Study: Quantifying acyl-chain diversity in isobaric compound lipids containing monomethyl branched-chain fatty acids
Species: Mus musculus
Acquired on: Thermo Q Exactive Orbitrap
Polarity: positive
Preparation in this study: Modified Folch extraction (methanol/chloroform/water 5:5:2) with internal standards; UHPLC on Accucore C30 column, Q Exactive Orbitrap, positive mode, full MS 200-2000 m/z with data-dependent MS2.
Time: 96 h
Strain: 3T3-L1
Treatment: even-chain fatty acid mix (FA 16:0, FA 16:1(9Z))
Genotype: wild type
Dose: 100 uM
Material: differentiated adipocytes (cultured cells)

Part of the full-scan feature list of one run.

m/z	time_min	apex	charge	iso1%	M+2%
717.5992	23.65	1.4e6	1	46	14
782.7208	23.65	1.2e6	1	48	-
796.7317	23.65	9.3e5	1	40	17
769.7073	23.65	6.2e5	1	33	-
887.6936	23.65	6.2e5	1	54	-
491.4088	23.65	5.4e5	-	-	-
884.7398	23.65	5.4e5	-	-	-
858.7562	23.66	1.5e6	1	57	-
837.6374	23.66	1.2e6	1	57	25
545.4563	23.66	4.6e5	1	47	-
893.7962	23.66	3.9e5	-	-	-
1574.4277	23.66	3.7e5	1	82	54
900.8025	23.68	1.4e6	1	66	24
861.6795	23.69	6.2e5	1	40	-
833.6610	23.69	4.1e5	1	71	-
859.6787	23.69	3.9e5	1	68	-
834.7166	23.69	3.3e5	1	73	-
828.7062	23.70	2.4e6	-	-	-
413.2656	23.72	3.0e6	1	25	-
866.7779	23.72	8.5e5	1	46	-
897.6932	23.73	3.4e6	1	62	20
920.7686	23.73	1.1e6	1	62	-
913.6671	23.73	5.7e5	1	70	-
934.7865	23.73	4.1e5	1	78	-
976.8318	23.73	3.9e5	1	82	-
962.8161	23.75	5.1e5	1	61	-
948.8004	23.75	4.8e5	1	79	48
871.6779	23.76	1.1e6	1	61	-
825.6358	23.78	3.2e6	-	-	-
908.7537	23.78	6.8e5	1	77	-
877.7965	23.78	5.2e5	-	-	-
788.6834	23.78	3.2e5	-	-	-
547.4715	23.79	3.1e6	1	38	-
804.7847	23.79	2.0e6	1	46	-
804.7696	23.79	1.4e6	1	62	-
546.3996	23.79	4.4e5	-	-	-
1596.3355	23.81	1.1e6	1	114	65
867.6216	23.81	5.2e5	1	72	55
877.6498	23.81	4.1e5	1	41	-
1570.3210	23.82	1.6e6	1	109	65
826.6394	23.82	1.6e6	1	38	-
561.4870	23.82	1.3e6	1	38	-
493.4247	23.82	1.0e6	1	35	-
787.6810	23.82	5.0e5	-	-	-
761.6643	23.82	4.3e5	-	-	-
756.6896	23.82	4.1e5	-	-	-
799.6212	23.83	2.1e6	-	-	-
519.4402	23.83	2.1e6	1	46	-
1544.3052	23.83	1.2e6	1	135	78
481.4245	23.83	1.0e6	1	33	-
898.7868	23.83	4.7e5	-	-	-
801.6248	23.83	4.3e5	-	-	-
868.7925	23.83	4.0e5	-	-	-
880.7382	23.85	2.6e6	1	59	103
1519.2932	23.85	1.0e6	1	40	-
773.6051	23.85	7.0e5	1	58	-
847.6778	23.86	2.8e6	1	72	25
535.4721	23.86	2.4e6	1	42	-
1518.2901	23.86	6.8e5	-	-	-
480.3950	23.86	5.1e5	-	-	-
913.8023	23.86	4.1e5	-	-	-
863.6512	23.86	3.5e5	1	66	-
808.7344	23.88	3.7e6	-	-	-
800.6242	23.88	1.2e6	-	-	-
918.7536	23.88	1.0e6	1	72	-
810.7459	23.88	8.4e5	1	44	-
479.4090	23.88	8.3e5	1	43	-
860.6831	23.88	4.9e5	-	-	-
509.4558	23.88	3.8e5	-	-	-
841.6056	23.88	3.6e5	1	59	-
1547.3114	23.88	3.3e5	-	-	-
796.7378	23.89	8.5e5	1	60	19
859.6794	23.89	5.2e5	-	-	-
505.4245	23.89	4.9e5	1	37	-
885.6944	23.89	4.1e5	1	85	-
467.4093	23.89	3.3e5	-	-	-
209.0806	23.91	9.9e5	-	-	-
884.7714	23.91	5.5e5	1	63	-
731.6158	23.92	7.8e5	1	75	-
453.3934	23.93	4.8e5	1	38	-
492.4042	23.96	4.0e6	-	-	-
835.6776	23.96	3.8e6	1	54	19
914.8169	23.96	9.9e5	1	47	-
900.8017	23.98	1.3e6	1	67	-
924.8004	23.98	1.1e6	1	59	-
910.7866	23.98	8.6e5	1	65	-
952.8322	23.98	8.2e5	1	85	37
889.6674	23.98	7.0e5	1	70	73
912.8004	23.98	6.9e5	-	-	-
851.6537	23.98	4.9e5	1	64	-
915.6834	23.98	3.4e5	1	70	61
413.2656	23.99	2.7e6	1	27	-
899.7090	23.99	1.7e6	1	65	70
938.8172	23.99	1.2e6	1	55	41
407.2557	23.99	6.0e5	-	-	-
899.7859	23.99	4.6e5	-	-	-
950.8176	23.99	4.1e5	1	59	-
563.5026	23.99	3.9e5	-	-	-
862.7475	23.99	3.8e5	1	73	32
772.6489	23.99	3.4e5	-	-	-
